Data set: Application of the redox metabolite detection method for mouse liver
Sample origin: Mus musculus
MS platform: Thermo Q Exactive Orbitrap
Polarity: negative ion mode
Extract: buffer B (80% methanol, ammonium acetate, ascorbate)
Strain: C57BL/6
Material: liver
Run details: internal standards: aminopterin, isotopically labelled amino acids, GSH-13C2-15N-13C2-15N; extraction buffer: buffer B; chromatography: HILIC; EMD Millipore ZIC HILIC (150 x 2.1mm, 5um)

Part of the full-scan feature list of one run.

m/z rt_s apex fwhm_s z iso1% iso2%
677.096 709 1.1e5 15 1 19 -
649.095 709 9.2e4 12 1 37 22
261.073 709 8.2e4 10 - - -
753.086 709 7.0e4 15 - - -
247.057 709 6.3e4 8 - - -
671.078 709 5.8e4 17 1 33 23
693.062 709 4.4e4 16 1 35 -
775.067 709 4.2e4 15 - - -
98.956 709 3.4e4 15 - - -
353.201 709 3.2e4 14 - - -
272.089 709 3.2e4 7 - - -
309.174 709 3.1e4 23 - - -
652.101 709 3.1e4 12 2 48 -
641.111 709 2.9e4 10 2 68 -
225.186 709 2.7e4 4 - - -
97.030 709 2.3e4 46 - - -
313.004 709 2.2e4 20 - - -
168.964 709 2.2e4 11 - - -
663.093 709 2.2e4 13 2 105 -
275.088 709 2.0e4 10 - - -
307.080 709 2.0e4 9 - - -
133.066 709 2.0e4 20 - - -
108.046 709 1.9e4 61 - - -
667.067 710 6.1e4 13 1 34 54
395.969 710 2.4e4 13 - - -
709.116 711 1.0e5 13 - - -
731.099 711 9.0e4 13 1 38 -
96.978 711 7.2e4 11 - - -
200.986 711 5.7e4 24 - - -
304.061 711 4.8e4 10 - - -
224.906 711 4.6e4 25 - - -
308.073 711 3.3e4 8 - - -
769.053 711 2.9e4 13 - - -
189.041 711 2.8e4 20 - - -
229.047 711 2.7e4 9 - - -
138.971 711 2.6e4 9 - - -
361.042 711 2.0e4 7 - - -
674.086 711 1.9e4 15 - - -
704.096 711 1.8e4 9 - - -
747.070 711 1.8e4 9 - - -
306.077 713 9.5e4 17 - - -
216.910 713 7.2e4 13 - - -
275.018 713 6.6e4 17 - - -
152.918 713 3.9e4 18 - - -
406.903 713 3.9e4 17 - - -
173.009 713 3.6e4 22 - - -
286.060 713 3.0e4 15 - - -
209.030 713 2.9e4 18 - - -
554.125 713 2.6e4 14 - - -
398.017 713 2.5e4 10 - - -
174.938 713 2.5e4 9 - - -
791.037 713 2.1e4 15 - - -
499.150 713 2.1e4 14 - - -
136.940 713 1.9e4 9 - - -
336.899 713 1.9e4 16 - - -
74.025 713 1.8e4 26 - - -
238.901 713 1.8e4 17 - - -
158.935 715 8.0e4 22 - - -
192.910 715 3.2e4 22 - - -
264.899 715 2.9e4 17 - - -
216.919 715 2.5e4 22 - - -
221.182 715 2.5e4 22 - - -
212.075 715 1.9e4 55 - - -
258.882 717 2.6e4 15 - - -
313.931 718 6.3e4 14 - - -
442.018 718 5.2e4 13 - - -
201.113 718 2.3e4 68 - - -
145.087 718 2.0e4 20 - - -
254.991 718 1.9e4 13 - - -
139.015 718 1.8e4 9 - - -
140.035 720 2.5e4 112 - - -
197.155 720 2.1e4 22 - - -
207.139 720 1.9e4 26 - - -
80.965 722 1.3e5 37 - - -
162.960 722 1.1e5 13 - - -
96.009 722 2.8e4 194 - - -
213.143 722 2.0e4 22 - - -
223.077 722 1.8e4 13 - - -
224.916 724 6.9e4 66 - - -
155.947 724 1.9e4 18 - - -
338.989 726 6.7e4 25 - - -
183.103 726 2.6e4 217 - - -
125.061 726 1.8e4 18 - - -
96.977 729 7.1e4 9 - - -
233.191 729 2.3e4 8 - - -
127.004 729 2.0e4 20 - - -
458.903 729 1.9e4 7 - - -
207.012 729 1.8e4 13 - - -
297.883 731 3.0e4 20 - - -
144.976 731 2.8e4 129 - - -
251.016 731 2.6e4 7 - - -
346.845 731 2.3e4 39 - - -
301.531 731 2.0e4 12 - - -
159.030 731 1.8e4 15 - - -
230.530 733 1.0e5 14 2 15 -
93.019 733 3.5e4 20 - - -
126.020 733 2.0e4 26 - - -
462.067 735 8.3e4 14 1 22 -
604.071 735 6.6e4 13 1 27 -
295.885 735 4.8e4 19 - - -
276.932 735 3.3e4 4 - - -
484.049 735 2.3e4 11 - - -
264.908 737 3.8e4 46 - - -
93.019 740 3.2e4 15 - - -
166.015 740 2.2e4 37 - - -
94.030 740 1.9e4 50 - - -
162.093 740 1.8e4 11 - - -
187.061 742 2.4e4 50 - - -
199.134 742 2.4e4 42 - - -
145.014 742 2.0e4 28 - - -
96.977 744 7.1e4 9 - - -
179.989 744 2.1e4 42 - - -
120.972 744 2.1e4 64 - - -
197.958 744 2.0e4 20 - - -
93.035 746 1.3e5 246 - - -
135.945 746 2.2e4 109 - - -
265.164 746 1.9e4 34 - - -
107.050 748 3.0e4 88 - - -
141.056 748 2.0e4 20 - - -
235.905 748 1.8e4 9 - - -
258.891 750 3.5e4 31 - - -
112.999 750 2.2e4 24 - - -
180.958 753 8.3e4 307 - - -
395.969 753 4.7e4 4 - - -
306.985 753 3.2e4 5 - - -
138.942 753 2.7e4 57 - - -
165.997 753 2.3e4 24 - - -
213.143 753 2.2e4 50 - - -
360.889 753 2.0e4 26 - - -
80.965 755 1.2e5 61 - - -
96.977 755 7.4e4 18 - - -
176.942 755 2.8e4 46 - - -
400.868 755 2.6e4 31 - - -
127.040 755 2.6e4 212 - - -
86.025 755 2.4e4 109 - - -
278.881 755 1.9e4 21 - - -
336.899 755 1.9e4 14 - - -
153.056 755 1.8e4 44 - - -
107.934 755 1.8e4 42 - - -
159.030 755 1.8e4 24 - - -
174.955 757 4.6e4 163 - - -
294.180 757 3.1e4 13 - - -
220.936 757 3.0e4 11 - - -
170.082 757 2.5e4 22 - - -
151.077 757 2.4e4 92 - - -
211.134 757 2.0e4 9 - - -
188.955 757 1.9e4 22 - - -
145.087 757 1.9e4 44 - - -
140.966 759 5.3e4 338 - - -
258.921 759 4.9e4 174 - - -
97.030 759 2.4e4 13 - - -
288.887 759 2.3e4 5 - - -
260.929 759 2.2e4 15 - - -
286.922 759 2.0e4 7 - - -
163.113 764 2.3e4 136 - - -
159.103 764 2.2e4 26 - - -
340.204 766 3.1e4 33 - - -
292.892 766 2.9e4 5 - - -
125.097 766 2.0e4 37 - - -
240.871 768 4.3e4 12 - - -
237.871 768 2.8e4 8 - - -
234.872 768 2.8e4 8 - - -
236.870 768 2.4e4 15 - - -
352.895 768 2.1e4 12 - - -
201.113 768 2.0e4 66 - - -
116.080 775 2.8e4 101 - - -
172.917 775 2.4e4 20 - - -
171.075 775 2.4e4 20 - - -
306.986 775 2.4e4 11 - - -
168.949 775 2.2e4 22 - - -
126.020 775 1.9e4 13 - - -
244.906 777 5.6e4 221 - - -
285.155 777 2.3e4 16 - - -
132.086 777 1.9e4 18 - - -
108.046 777 1.8e4 79 - - -
167.038 777 1.8e4 53 - - -
139.077 781 2.0e4 28 - - -
141.056 781 1.9e4 64 - - -
207.139 781 1.8e4 46 - - -
157.051 783 3.0e4 107 - - -
107.934 783 2.1e4 13 - - -
211.134 783 2.0e4 24 - - -
170.997 783 1.9e4 37 - - -
336.868 785 1.8e4 15 3 68 -
232.925 786 1.2e5 79 - - -
96.977 786 7.1e4 22 - - -
239.140 786 3.4e4 9 - - -
162.093 786 1.8e4 59 - - -
155.947 788 2.4e4 24 - - -
130.051 788 2.1e4 37 - - -
253.145 788 1.8e4 9 - - -
164.035 788 1.8e4 11 - - -
220.936 790 4.1e4 11 - - -
312.915 790 3.7e4 112 - - -
159.103 790 2.1e4 13 - - -
94.030 792 2.2e4 61 - - -
346.878 793 2.0e4 18 - - -
396.961 794 2.5e4 6 - - -
123.045 794 1.9e4 15 - - -
194.940 796 3.6e4 129 - - -
190.919 796 2.2e4 105 - - -
197.958 796 2.1e4 13 - - -
167.038 796 1.9e4 13 - - -
93.019 799 2.8e4 15 - - -
92.026 799 2.3e4 55 - - -
96.978 801 7.7e4 24 - - -
96.985 801 2.6e4 74 - - -
165.997 801 1.9e4 24 - - -
96.970 803 1.2e5 136 - - -
286.922 803 2.1e4 5 - - -
105.056 805 2.3e4 68 - - -
312.902 805 2.1e4 9 - - -
346.846 805 2.0e4 29 - - -
159.103 805 1.9e4 46 - - -
119.035 807 2.0e4 64 - - -
212.075 807 1.9e4 24 - - -
213.143 807 1.9e4 20 - - -
168.949 807 1.8e4 24 - - -
269.212 810 1.9e4 9 - - -
164.940 812 2.0e4 44 - - -
169.098 814 2.5e4 57 - - -
410.825 814 1.9e4 16 - - -
246.930 816 5.9e4 109 - - -
395.969 816 3.2e4 8 - - -
255.901 816 2.0e4 11 - - -
136.962 816 1.8e4 18 - - -
126.020 818 2.4e4 18 - - -
294.135 821 3.8e4 12 - - -
107.050 821 2.6e4 37 - - -
86.000 823 2.5e4 37 - - -
172.917 825 2.3e4 64 - - -
133.066 825 2.1e4 105 - - -
176.942 825 2.0e4 15 - - -
262.908 827 1.2e5 458 - - -
320.896 827 3.2e4 31 - - -
93.019 827 3.2e4 11 - - -
196.936 827 2.9e4 30 - - -
288.887 827 2.8e4 18 - - -
151.051 827 1.8e4 24 - - -
124.040 829 9.6e4 447 - - -
134.973 829 3.3e4 126 - - -
188.955 829 2.3e4 39 - - -
295.885 829 2.0e4 9 - - -
286.060 830 2.5e4 9 - - -
96.978 832 7.0e4 23 - - -
96.985 832 2.3e4 54 - - -
185.009 832 2.2e4 29 - - -
96.009 832 2.2e4 13 - - -
164.940 832 2.0e4 14 - - -
148.962 834 3.7e4 110 - - -
155.947 834 2.2e4 46 - - -
212.075 834 2.0e4 15 - - -
329.925 834 1.8e4 7 - - -
128.997 834 1.8e4 11 - - -
93.019 838 2.9e4 6 - - -
298.914 843 3.3e4 64 - - -
153.113 843 2.7e4 25 - - -
119.035 843 1.8e4 20 - - -
185.091 845 4.4e4 25 - - -
93.019 845 2.6e4 11 - - -
313.186 846 4.3e4 19 1 20 -
230.076 846 2.8e4 15 - - -
391.003 846 2.5e4 20 - - -
219.067 846 2.3e4 18 - - -
291.055 846 1.9e4 16 - - -
116.929 848 4.4e4 97 - - -
123.009 848 2.5e4 99 - - -
351.010 848 2.3e4 16 - - -
285.038 848 2.1e4 19 - - -
280.207 848 1.8e4 5 - - -
207.139 849 2.3e4 35 - - -
306.898 849 2.1e4 6 - - -
126.020 849 2.0e4 23 - - -
96.978 851 6.5e4 6 - - -
201.113 851 1.8e4 31 - - -
158.976 851 1.8e4 41 - - -
242.052 854 2.0e4 5 - - -
93.019 855 3.1e4 17 - - -
236.174 855 1.8e4 32 - - -
331.000 857 2.1e4 4 - - -
196.011 857 1.8e4 8 - - -
194.906 858 3.7e4 71 - - -
190.919 858 2.3e4 9 - - -
316.894 858 2.0e4 5 - - -
280.905 860 3.1e4 63 - - -
306.986 861 2.1e4 6 - - -
154.015 861 3.4e4 176 - - -
173.082 861 3.1e4 208 - - -
111.045 861 2.7e4 83 - - -
96.977 863 6.1e4 6 - - -
268.924 864 1.9e4 5 - - -
260.929 864 1.8e4 6 - - -
125.097 866 1.9e4 42 - - -
158.976 866 1.8e4 9 - - -
112.999 867 2.2e4 39 - - -
135.945 867 2.0e4 26 - - -
74.994 869 4.6e4 343 - - -
123.020 869 2.0e4 8 - - -
187.061 869 2.0e4 30 - - -
123.045 869 2.0e4 9 - - -
292.891 869 1.8e4 27 - - -
164.940 869 1.8e4 15 - - -
227.072 870 2.8e4 6 - - -
166.958 870 2.5e4 53 - - -
90.028 870 2.0e4 6 - - -
211.134 870 2.0e4 9 - - -
139.015 870 1.9e4 29 - - -
133.066 872 2.6e4 24 - - -
298.047 872 2.4e4 18 - - -
105.056 872 2.0e4 77 - - -
212.075 872 2.0e4 29 - - -
165.997 872 2.0e4 14 - - -
255.901 872 2.0e4 11 - - -
234.933 872 1.9e4 10 - - -
128.997 872 1.8e4 20 - - -
459.327 872 1.8e4 3 - - -
344.853 873 2.6e4 6 - - -
190.919 873 1.9e4 8 - - -
172.917 875 2.4e4 14 - - -
235.905 875 2.0e4 6 - - -
223.134 875 1.9e4 14 - - -
362.855 876 2.5e4 9 - - -
286.060 876 2.3e4 8 - - -
280.873 876 2.0e4 5 - - -
152.927 876 2.0e4 30 - - -
201.113 876 1.9e4 60 - - -
221.182 878 2.4e4 5 - - -
146.966 879 1.1e5 30 - - -
235.954 879 2.5e4 6 - - -
78.959 879 2.3e4 12 - - -
213.143 879 2.0e4 67 - - -
96.977 881 5.9e4 8 - - -
93.019 881 3.3e4 14 - - -
150.002 881 2.8e4 183 - - -
199.134 881 2.2e4 26 - - -
74.025 881 2.0e4 39 - - -
151.077 882 2.4e4 30 - - -
185.118 884 3.2e4 160 - - -
157.051 884 2.5e4 35 - - -
125.061 884 2.3e4 41 - - -
190.919 884 2.1e4 24 - - -
141.056 884 2.0e4 57 - - -
96.978 887 6.4e4 6 - - -
92.025 887 2.7e4 80 - - -
197.958 887 2.1e4 18 - - -
176.942 887 1.9e4 33 - - -
118.942 887 1.9e4 6 - - -
255.901 888 1.8e4 17 - - -
173.104 889 4.4e4 23 - - -
207.139 889 2.1e4 44 - - -
183.113 892 6.7e4 23 - - -
224.083 892 3.0e4 5 - - -
288.887 892 2.7e4 5 - - -
112.999 892 2.0e4 42 - - -
108.046 892 1.8e4 51 - - -
350.870 893 2.9e4 11 - - -
256.891 895 4.4e4 42 - - -
235.954 895 3.2e4 15 - - -
93.019 896 2.8e4 41 - - -
128.997 896 1.9e4 11 - - -
322.083 898 5.0e4 3 - - -
305.069 898 3.5e4 3 - - -
307.115 898 2.7e4 3 - - -
116.035 898 2.6e4 33 - - -
235.905 898 2.1e4 3 - - -
213.143 898 2.0e4 81 - - -
94.030 898 2.0e4 12 - - -
163.113 898 1.8e4 23 - - -
133.014 899 1.1e5 9 - - -
183.103 899 2.8e4 30 - - -
192.920 899 2.7e4 54 - - -
157.051 899 2.5e4 59 - - -
288.056 899 2.1e4 11 - - -
133.066 899 2.0e4 11 - - -
162.093 899 1.8e4 14 - - -
96.978 901 7.0e4 35 - - -
115.004 901 4.4e4 36 - - -
220.007 901 3.9e4 6 - - -
179.056 901 3.8e4 17 - - -
167.021 901 2.6e4 8 - - -
119.035 901 2.5e4 33 - - -
182.956 901 1.8e4 6 - - -
211.134 901 1.8e4 21 - - -
403.121 902 7.8e4 6 1 15 -
187.025 902 7.0e4 8 - - -
145.062 902 5.2e4 12 - - -
476.162 902 4.8e4 6 - - -
295.885 902 3.9e4 9 - - -
146.046 902 3.6e4 6 - - -
297.883 902 3.4e4 9 - - -
182.010 902 3.4e4 35 - - -
78.959 902 2.6e4 17 - - -
187.061 902 2.1e4 14 - - -
439.158 902 2.0e4 6 - - -
126.020 902 2.0e4 50 - - -
118.942 902 1.8e4 12 - - -
323.079 903 1.1e5 3 - - -
340.125 903 1.1e5 4 - - -
279.053 903 6.8e4 3 - - -
304.061 903 5.6e4 3 - - -
